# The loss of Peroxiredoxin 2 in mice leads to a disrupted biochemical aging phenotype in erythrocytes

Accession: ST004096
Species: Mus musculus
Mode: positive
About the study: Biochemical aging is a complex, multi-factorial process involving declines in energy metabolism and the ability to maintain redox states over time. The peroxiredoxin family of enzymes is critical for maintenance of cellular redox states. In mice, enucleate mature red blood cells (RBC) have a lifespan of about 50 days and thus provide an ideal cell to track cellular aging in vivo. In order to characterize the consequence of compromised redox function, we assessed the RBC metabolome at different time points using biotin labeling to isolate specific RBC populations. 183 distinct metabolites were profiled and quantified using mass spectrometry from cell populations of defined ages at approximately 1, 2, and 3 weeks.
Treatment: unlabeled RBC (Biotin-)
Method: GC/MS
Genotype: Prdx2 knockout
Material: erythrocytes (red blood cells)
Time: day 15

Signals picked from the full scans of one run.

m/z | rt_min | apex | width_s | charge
205.1 | 5.56 | 2.3e5 | 1 | -
224.0 | 5.56 | 2.2e5 | 1 | -
191.1 | 5.56 | 2.0e5 | 2 | -
206.3 | 5.56 | 1.7e5 | 2 | -
336.1 | 5.56 | 1.7e5 | 1 | -
148.1 | 5.56 | 1.7e5 | 2 | -
189.1 | 5.56 | 1.6e5 | 1 | -
76.3 | 5.56 | 1.6e5 | 2 | -
209.2 | 5.56 | 1.5e5 | 2 | -
172.1 | 5.56 | 1.3e5 | 1 | -
133.1 | 5.56 | 1.1e5 | 2 | -
174.0 | 5.56 | 9.2e4 | 1 | -
219.1 | 5.56 | 8.7e4 | 1 | -
252.1 | 5.56 | 7.6e4 | 2 | -
232.2 | 5.56 | 7.1e4 | 1 | -
204.4 | 5.56 | 6.6e4 | 1 | -
55.0 | 5.56 | 6.2e4 | 2 | -
188.2 | 5.56 | 2.8e5 | 1 | -
216.2 | 5.56 | 1.8e5 | 1 | -
146.3 | 5.56 | 1.7e5 | 4 | -
59.1 | 5.56 | 9.3e4 | 2 | -
149.1 | 5.56 | 9.1e4 | 2 | -
131.1 | 5.56 | 8.4e4 | 2 | -
190.2 | 5.56 | 8.3e4 | 2 | -
337.2 | 5.56 | 7.4e4 | 1 | -
71.3 | 5.56 | 6.3e4 | 2 | -
145.2 | 5.57 | 9.5e4 | 2 | -
120.1 | 5.57 | 9.6e4 | 3 | -
72.5 | 5.59 | 2.6e5 | 1 | -
187.9 | 5.60 | 6.2e4 | 1 | -
208.2 | 5.61 | 1.9e5 | 2 | -
198.1 | 5.62 | 2.3e5 | 1 | 1
56.2 | 5.62 | 6.7e4 | 3 | -
341.1 | 5.62 | 1.2e5 | 4 | -
188.5 | 5.62 | 6.2e4 | 3 | -
188.2 | 5.63 | 1.2e5 | 3 | -
190.2 | 5.63 | 7.4e4 | 2 | -
117.0 | 5.63 | 6.8e4 | 2 | -
325.1 | 5.63 | 6.5e4 | 1 | -
244.1 | 5.63 | 6.2e4 | 1 | -
221.1 | 5.63 | 2.6e5 | 1 | 1
131.0 | 5.63 | 2.3e5 | 1 | -
133.0 | 5.63 | 2.3e5 | 1 | -
150.3 | 5.63 | 1.7e5 | 2 | -
191.1 | 5.63 | 1.7e5 | 2 | -
152.1 | 5.63 | 1.5e5 | 1 | -
175.1 | 5.63 | 1.3e5 | 1 | -
158.0 | 5.63 | 1.3e5 | 1 | -
242.2 | 5.63 | 1.2e5 | 1 | -
262.1 | 5.63 | 1.1e5 | 1 | 1
144.1 | 5.63 | 9.0e4 | 2 | -
117.4 | 5.63 | 9.0e4 | 1 | -
101.0 | 5.63 | 8.8e4 | 1 | -
267.1 | 5.63 | 8.1e4 | 1 | -
176.0 | 5.63 | 8.1e4 | 2 | -
78.0 | 5.63 | 8.1e4 | 2 | -
173.3 | 5.63 | 7.6e4 | 1 | -
168.3 | 5.63 | 7.4e4 | 2 | -
195.1 | 5.63 | 7.1e4 | 1 | -
134.0 | 5.63 | 6.6e4 | 1 | -
115.1 | 5.63 | 6.4e4 | 1 | -
100.1 | 5.64 | 2.2e5 | 1 | -
243.1 | 5.64 | 2.0e5 | 1 | -
145.5 | 5.64 | 1.7e5 | 2 | -
131.6 | 5.64 | 1.6e5 | 2 | -
177.2 | 5.64 | 1.5e5 | 1 | -
266.2 | 5.64 | 1.5e5 | 1 | -
59.1 | 5.64 | 1.5e5 | 2 | -
76.1 | 5.64 | 1.4e5 | 4 | -
316.2 | 5.64 | 1.2e5 | 1 | -
58.1 | 5.64 | 1.0e5 | 2 | -
168.1 | 5.64 | 8.3e4 | 1 | -
132.5 | 5.64 | 7.2e4 | 3 | -
281.1 | 5.64 | 2.7e5 | 2 | -
282.2 | 5.64 | 1.0e5 | 2 | -
57.2 | 5.64 | 7.7e4 | 2 | -
66.1 | 5.65 | 7.3e4 | 2 | -
55.1 | 5.65 | 7.1e4 | 2 | -
146.7 | 5.66 | 2.1e5 | 3 | -
96.1 | 5.67 | 8.6e4 | 1 | -
65.7 | 5.67 | 6.2e4 | 4 | -
131.1 | 5.68 | 8.8e4 | 1 | -
342.2 | 5.68 | 6.9e4 | 1 | -
56.1 | 5.68 | 1.1e5 | 2 | -
280.9 | 5.68 | 8.2e4 | 2 | -
171.1 | 5.68 | 6.8e4 | 2 | -
98.2 | 5.69 | 9.2e4 | 1 | -
282.1 | 5.69 | 7.1e4 | 2 | -
267.1 | 5.69 | 6.5e4 | 3 | -
209.1 | 5.69 | 1.1e5 | 2 | -
99.3 | 5.69 | 9.5e4 | 1 | -
392.1 | 5.70 | 9.4e4 | 1 | 1
325.1 | 5.70 | 7.0e4 | 1 | -
206.7 | 5.71 | 1.7e5 | 3 | -
86.2 | 5.71 | 9.2e4 | 1 | -
206.1 | 5.72 | 8.7e4 | 3 | -
144.2 | 5.73 | 2.9e5 | 1 | 1
218.3 | 5.73 | 8.2e4 | 1 | -
143.2 | 5.73 | 7.7e4 | 1 | -
130.1 | 5.74 | 2.0e5 | 1 | -
